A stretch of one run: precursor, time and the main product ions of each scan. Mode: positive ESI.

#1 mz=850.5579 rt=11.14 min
#Peak m/z | Abund
146.9817 | 844
577.5221 | 266
578.5269 | 124
599.4979 | 556
600.5074 | 156
723.4893 | 481
724.4944 | 215
782.5685 | 999
783.5699 | 541
784.5720 | 155

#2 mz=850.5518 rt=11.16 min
#Peak m/z | Abund
146.9800 | 900
577.4965 | 164
599.4989 | 427
600.5048 | 184
723.4871 | 536
724.4958 | 159
780.5486 | 121
782.5628 | 999
783.5620 | 402
784.5760 | 126

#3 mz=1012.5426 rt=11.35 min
#Peak m/z | Abund
146.9810 | 208
625.5125 | 124
626.5113 | 68
749.5051 | 263
750.5103 | 59
782.5554 | 65
808.4651 | 87
808.5821 | 999
809.5873 | 450
810.5894 | 161

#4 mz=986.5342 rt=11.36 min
#Peak m/z | Abund
146.9797 | 401
226.9539 | 94
599.4965 | 117
723.4936 | 289
724.4356 | 121
724.5024 | 217
782.5591 | 999
783.5655 | 414
784.5455 | 127
853.7277 | 117

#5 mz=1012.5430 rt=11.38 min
#Peak m/z | Abund
146.9801 | 183
226.9497 | 78
625.5048 | 185
626.5123 | 76
749.5056 | 277
750.5002 | 187
751.5091 | 80
808.5802 | 999
809.5875 | 576
810.5760 | 150

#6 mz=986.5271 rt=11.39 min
#Peak m/z | Abund
146.9800 | 330
226.9498 | 159
599.4598 | 145
599.5080 | 243
600.5284 | 122
723.4922 | 356
724.4928 | 160
780.5342 | 134
782.5703 | 999
783.5727 | 599

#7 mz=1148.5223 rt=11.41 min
#Peak m/z | Abund
146.9843 | 113
226.9408 | 92
749.5054 | 160
750.5225 | 102
782.5439 | 159
808.5832 | 999
809.5102 | 89
809.5888 | 533
810.5769 | 139
877.5969 | 116

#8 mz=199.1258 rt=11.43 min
#Peak m/z | Abund
141.0741 | 49
153.0482 | 125
154.0751 | 46
169.0489 | 58
169.0744 | 143
181.1141 | 999
182.1202 | 163
183.1141 | 105

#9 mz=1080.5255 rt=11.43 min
#Peak m/z | Abund
146.9822 | 315
226.9496 | 645
362.9224 | 113
625.5245 | 222
626.5195 | 95
749.5154 | 326
750.5108 | 193
782.5612 | 124
808.5793 | 999
809.5825 | 565

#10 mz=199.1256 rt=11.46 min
#Peak m/z | Abund
137.0648 | 63
141.0459 | 93
153.0444 | 99
158.0716 | 63
169.0452 | 186
169.0786 | 252
171.0398 | 75
171.0740 | 123
181.1151 | 999
182.1193 | 86

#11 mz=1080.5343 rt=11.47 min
#Peak m/z | Abund
146.9792 | 206
158.9651 | 155
226.9520 | 999
294.9380 | 215
362.9273 | 158
749.5083 | 224
750.5079 | 138
808.5781 | 903
809.5845 | 506
810.5781 | 215

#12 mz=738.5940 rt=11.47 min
#Peak m/z | Abund
158.9659 | 31
226.9494 | 22
670.6077 | 999
671.4786 | 22
671.6135 | 400
672.6135 | 108
735.6078 | 28
736.5912 | 27

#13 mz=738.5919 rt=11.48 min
#Peak m/z | Abund
226.9435 | 43
670.4866 | 82
670.6041 | 999
671.5469 | 128
671.6116 | 493
672.5441 | 53
672.6151 | 97
673.6044 | 25
735.5936 | 37
736.6174 | 25

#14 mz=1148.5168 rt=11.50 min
#Peak m/z | Abund
226.9501 | 622
362.9182 | 168
430.9159 | 106
782.5658 | 128
808.4410 | 145
808.5844 | 999
809.5681 | 463
810.5950 | 184
850.5366 | 110
876.5645 | 125

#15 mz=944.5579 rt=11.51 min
#Peak m/z | Abund
146.9814 | 609
158.9634 | 241
226.9484 | 598
625.5106 | 502
626.5225 | 163
749.5063 | 422
750.5068 | 259
808.5812 | 999
809.5874 | 559
810.5925 | 163

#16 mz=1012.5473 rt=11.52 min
#Peak m/z | Abund
146.9786 | 245
226.9525 | 605
625.5203 | 181
626.5203 | 132
749.5094 | 319
750.5104 | 161
782.5716 | 95
808.5786 | 999
809.5857 | 394
810.6001 | 164

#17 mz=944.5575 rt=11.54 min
#Peak m/z | Abund
146.9820 | 569
158.9633 | 118
226.9544 | 401
625.5228 | 391
626.5160 | 174
749.5098 | 503
750.5065 | 203
808.5859 | 999
809.5743 | 339
810.5861 | 99

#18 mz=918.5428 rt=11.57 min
#Peak m/z | Abund
146.9784 | 606
158.9606 | 462
226.9499 | 806
294.9383 | 127
599.4965 | 412
600.5057 | 259
723.4969 | 392
724.4983 | 204
782.5703 | 999
783.5733 | 471

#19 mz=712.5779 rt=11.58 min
#Peak m/z | Abund
226.9397 | 34
368.9802 | 32
644.5905 | 999
645.4418 | 33
645.4849 | 57
645.5952 | 530
646.4606 | 32
646.5631 | 62
646.6027 | 132

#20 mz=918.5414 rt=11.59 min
#Peak m/z | Abund
146.9808 | 736
158.9643 | 182
226.9493 | 646
577.5018 | 120
599.4969 | 346
600.5061 | 127
723.4908 | 470
724.4935 | 267
782.5653 | 999
783.5707 | 405

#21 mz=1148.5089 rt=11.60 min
#Peak m/z | Abund
226.9479 | 191
749.5234 | 117
750.5067 | 100
782.5516 | 113
808.4943 | 209
808.5792 | 999
809.4991 | 141
809.5847 | 356
810.5811 | 200
876.5426 | 106

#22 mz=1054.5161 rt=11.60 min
#Peak m/z | Abund
146.9776 | 188
158.9615 | 252
226.9467 | 527
599.5035 | 246
723.4791 | 208
782.5682 | 999
783.5134 | 208
783.5735 | 301
784.5303 | 134
808.5862 | 132

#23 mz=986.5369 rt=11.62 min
#Peak m/z | Abund
146.9799 | 336
158.9642 | 117
226.9497 | 466
577.5234 | 164
599.4978 | 181
723.4962 | 393
724.4976 | 157
782.4528 | 104
782.5638 | 999
783.5722 | 406

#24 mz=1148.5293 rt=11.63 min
#Peak m/z | Abund
146.9828 | 119
226.9435 | 212
625.5228 | 128
782.5545 | 102
783.5767 | 121
808.5889 | 999
809.5897 | 544
810.5672 | 110
876.5456 | 142
877.5631 | 144

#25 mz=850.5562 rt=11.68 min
#Peak m/z | Abund
146.9820 | 842
577.5021 | 180
578.5142 | 147
599.4969 | 356
600.5060 | 149
723.4930 | 307
724.4886 | 228
782.5653 | 999
783.5760 | 365
784.5656 | 107

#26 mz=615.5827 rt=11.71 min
#Peak m/z | Abund
158.9648 | 90
210.1959 | 61
226.9547 | 68
268.9681 | 99
283.2569 | 78
409.2306 | 64
615.5756 | 999

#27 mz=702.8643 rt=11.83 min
#Peak m/z | Abund
158.9613 | 328
199.1342 | 26
209.1177 | 29
226.9513 | 999
227.9625 | 62
228.9583 | 50
294.9401 | 112
362.9302 | 105
430.9156 | 65
700.4564 | 29

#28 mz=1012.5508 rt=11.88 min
#Peak m/z | Abund
146.9797 | 219
226.9496 | 61
294.9449 | 54
625.5054 | 123
749.5024 | 303
750.5110 | 123
808.5787 | 999
809.5852 | 477
810.5797 | 132
876.5794 | 83

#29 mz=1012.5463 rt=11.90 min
#Peak m/z | Abund
146.9803 | 392
226.9533 | 158
625.4675 | 95
625.5248 | 206
626.5287 | 108
749.5087 | 316
750.5266 | 113
808.5809 | 999
809.5850 | 559
810.5896 | 211

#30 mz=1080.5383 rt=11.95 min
#Peak m/z | Abund
146.9796 | 121
226.9484 | 106
625.5212 | 100
749.5134 | 198
750.4972 | 107
750.5339 | 104
808.4505 | 104
808.5848 | 999
809.5837 | 426
810.5965 | 152

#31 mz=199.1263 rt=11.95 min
#Peak m/z | Abund
153.0488 | 167
153.0772 | 52
156.1739 | 44
169.0355 | 47
169.0815 | 224
171.0949 | 45
173.0401 | 63
181.1143 | 999
182.1183 | 163

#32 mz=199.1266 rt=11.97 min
#Peak m/z | Abund
138.0605 | 80
153.0468 | 86
153.0812 | 68
169.0724 | 184
170.0897 | 80
173.0356 | 92
181.1129 | 999
182.1208 | 126
183.1200 | 58
185.1137 | 73

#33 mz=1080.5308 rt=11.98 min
#Peak m/z | Abund
146.9785 | 132
226.9520 | 168
625.5139 | 206
749.5077 | 279
750.5228 | 137
782.5786 | 112
808.4409 | 103
808.5848 | 999
809.5798 | 580
810.5811 | 124

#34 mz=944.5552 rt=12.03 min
#Peak m/z | Abund
146.9825 | 613
603.5366 | 102
604.5443 | 90
625.5114 | 341
626.5183 | 150
749.5085 | 455
750.5111 | 225
808.5837 | 999
809.5896 | 566
810.5873 | 159

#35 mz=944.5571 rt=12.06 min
#Peak m/z | Abund
146.9807 | 502
226.9456 | 79
603.5336 | 144
625.5146 | 459
626.5092 | 90
749.5082 | 459
750.5070 | 260
808.5802 | 999
809.5803 | 460
810.5883 | 176

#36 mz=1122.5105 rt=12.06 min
#Peak m/z | Abund
146.9768 | 129
226.9505 | 131
723.4700 | 128
723.5081 | 171
780.5335 | 201
782.5585 | 999
783.5707 | 649
808.5769 | 418
809.5577 | 150
850.5505 | 197

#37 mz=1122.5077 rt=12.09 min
#Peak m/z | Abund
146.9747 | 153
226.9505 | 133
723.4976 | 121
782.5637 | 999
783.5632 | 358
784.5812 | 141
808.5226 | 149
808.5748 | 418
809.5875 | 217
850.5599 | 116

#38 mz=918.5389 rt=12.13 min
#Peak m/z | Abund
146.9819 | 754
577.5239 | 217
599.4911 | 226
600.4539 | 87
600.4926 | 95
723.4999 | 362
724.4937 | 239
782.5669 | 999
783.5825 | 402
784.5740 | 104

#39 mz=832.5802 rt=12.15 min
#Peak m/z | Abund
146.9800 | 846
184.0727 | 336
341.3011 | 86
627.5312 | 174
649.5150 | 999
650.5165 | 407
651.5206 | 105
773.5076 | 491
774.5150 | 225
832.5843 | 507

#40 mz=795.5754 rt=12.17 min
#Peak m/z | Abund
146.9803 | 403
184.0715 | 999
599.4988 | 135
625.5147 | 242
723.4893 | 214
749.5092 | 304
750.5159 | 135
782.5638 | 607
783.5699 | 271
786.5974 | 170

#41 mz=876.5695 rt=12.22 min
#Peak m/z | Abund
146.9807 | 628
603.5303 | 181
604.5364 | 88
625.5170 | 498
626.5204 | 228
749.5082 | 531
750.5092 | 213
808.5816 | 999
809.5875 | 461
810.5891 | 122

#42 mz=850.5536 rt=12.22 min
#Peak m/z | Abund
146.9806 | 733
226.9492 | 109
577.5135 | 215
599.5021 | 461
600.5037 | 171
723.4913 | 513
724.4969 | 208
782.5643 | 999
783.5700 | 438
784.5713 | 99

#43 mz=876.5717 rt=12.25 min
#Peak m/z | Abund
146.9809 | 533
226.9505 | 221
603.5297 | 145
625.5178 | 494
626.5157 | 176
749.5067 | 501
750.5141 | 206
808.5836 | 999
809.5882 | 521
810.5869 | 158

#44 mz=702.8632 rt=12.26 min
#Peak m/z | Abund
158.9639 | 229
184.0729 | 99
226.9506 | 999
227.9520 | 39
294.9352 | 31
362.9254 | 112
430.9047 | 38

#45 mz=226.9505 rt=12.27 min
#Peak m/z | Abund
142.9536 | 24
146.9783 | 49
155.9666 | 24
162.9912 | 999
163.9886 | 38
164.9897 | 313
172.9868 | 113
185.0540 | 24
186.0070 | 40
211.1240 | 27

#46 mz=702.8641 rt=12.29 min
#Peak m/z | Abund
158.9646 | 254
184.0733 | 103
226.9500 | 999
227.9531 | 35
294.9361 | 41
362.9220 | 96
430.9076 | 26

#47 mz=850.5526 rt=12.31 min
#Peak m/z | Abund
146.9804 | 999
226.9484 | 833
577.5091 | 185
599.4913 | 482
600.5036 | 233
723.4927 | 544
724.5051 | 183
782.5612 | 738
783.5618 | 470
784.5761 | 164

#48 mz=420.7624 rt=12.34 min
#Peak m/z | Abund
124.9982 | 111
163.0163 | 312
184.0729 | 171
333.1489 | 209
334.1602 | 126
335.1642 | 999
336.1675 | 181
351.1570 | 165
353.1773 | 205
355.1885 | 142

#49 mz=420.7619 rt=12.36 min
#Peak m/z | Abund
124.9993 | 163
163.0137 | 245
184.0737 | 257
333.1528 | 245
334.1607 | 184
335.1649 | 999
336.1698 | 226
351.1637 | 166
353.1763 | 172
355.1861 | 129

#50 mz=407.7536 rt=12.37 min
#Peak m/z | Abund
125.0006 | 175
163.0137 | 302
184.0707 | 183
256.0028 | 119
335.1623 | 413
337.1804 | 142
353.1740 | 314
354.1966 | 101
355.1906 | 999
356.1954 | 183

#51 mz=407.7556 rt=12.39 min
#Peak m/z | Abund
163.0141 | 276
184.0741 | 202
189.0020 | 153
255.9997 | 186
335.1644 | 339
337.1851 | 194
353.1748 | 232
354.1962 | 176
355.1876 | 999
356.1966 | 244

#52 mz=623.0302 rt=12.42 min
#Peak m/z | Abund
393.9726 | 188
413.9754 | 192
415.9739 | 155
455.9861 | 238
475.9900 | 291
477.9877 | 344
540.0065 | 999
541.0074 | 134
558.0234 | 306
623.0311 | 873

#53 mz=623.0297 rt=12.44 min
#Peak m/z | Abund
331.9562 | 124
393.9669 | 182
413.9782 | 122
415.9698 | 126
455.9875 | 195
475.9941 | 236
477.9890 | 401
540.0066 | 999
558.0175 | 292
623.0295 | 862

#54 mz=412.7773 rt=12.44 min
#Peak m/z | Abund
163.0165 | 113
181.0291 | 73
184.0739 | 71
319.1890 | 269
337.1995 | 999
338.2089 | 245
339.2192 | 178
355.2114 | 162
359.2502 | 97
360.2142 | 74

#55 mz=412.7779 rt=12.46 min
#Peak m/z | Abund
125.0000 | 81
163.0161 | 216
184.0748 | 107
319.1947 | 197
337.2031 | 999
338.2053 | 158
339.2152 | 124
355.2155 | 140
357.2286 | 85
359.2264 | 84

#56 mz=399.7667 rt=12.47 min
#Peak m/z | Abund
115.9599 | 229
124.9966 | 140
133.9698 | 350
151.9802 | 201
163.0135 | 171
184.0716 | 131
331.2080 | 173
339.2193 | 999
340.2279 | 156
357.2290 | 385

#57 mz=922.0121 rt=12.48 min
#Peak m/z | Abund
162.9990 | 29
218.9200 | 27
301.1430 | 114
302.1847 | 31
325.0057 | 27
554.7571 | 29
677.9788 | 44
700.2834 | 28
790.0201 | 36
922.0079 | 999

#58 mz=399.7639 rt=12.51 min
#Peak m/z | Abund
115.9614 | 567
131.9689 | 170
133.9678 | 999
151.9782 | 474
163.0178 | 247
184.0759 | 129
331.2155 | 175
339.2219 | 662
357.2274 | 383
373.9619 | 257

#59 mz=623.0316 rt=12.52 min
#Peak m/z | Abund
331.9545 | 124
393.9696 | 225
413.9753 | 132
455.9849 | 214
475.9938 | 260
477.9867 | 368
540.0063 | 999
541.0064 | 141
558.0165 | 337
623.0323 | 923

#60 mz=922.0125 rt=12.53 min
#Peak m/z | Abund
187.1505 | 30
282.8787 | 25
301.1413 | 171
302.1434 | 32
337.2245 | 25
399.9119 | 26
539.9204 | 26
789.9974 | 36
790.9908 | 25
922.0114 | 999

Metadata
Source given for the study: animalia
MS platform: maXis
Preparation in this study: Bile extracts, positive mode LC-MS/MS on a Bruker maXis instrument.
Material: bile
Method: positive mode LC-MS/MS, maXis
Dataset: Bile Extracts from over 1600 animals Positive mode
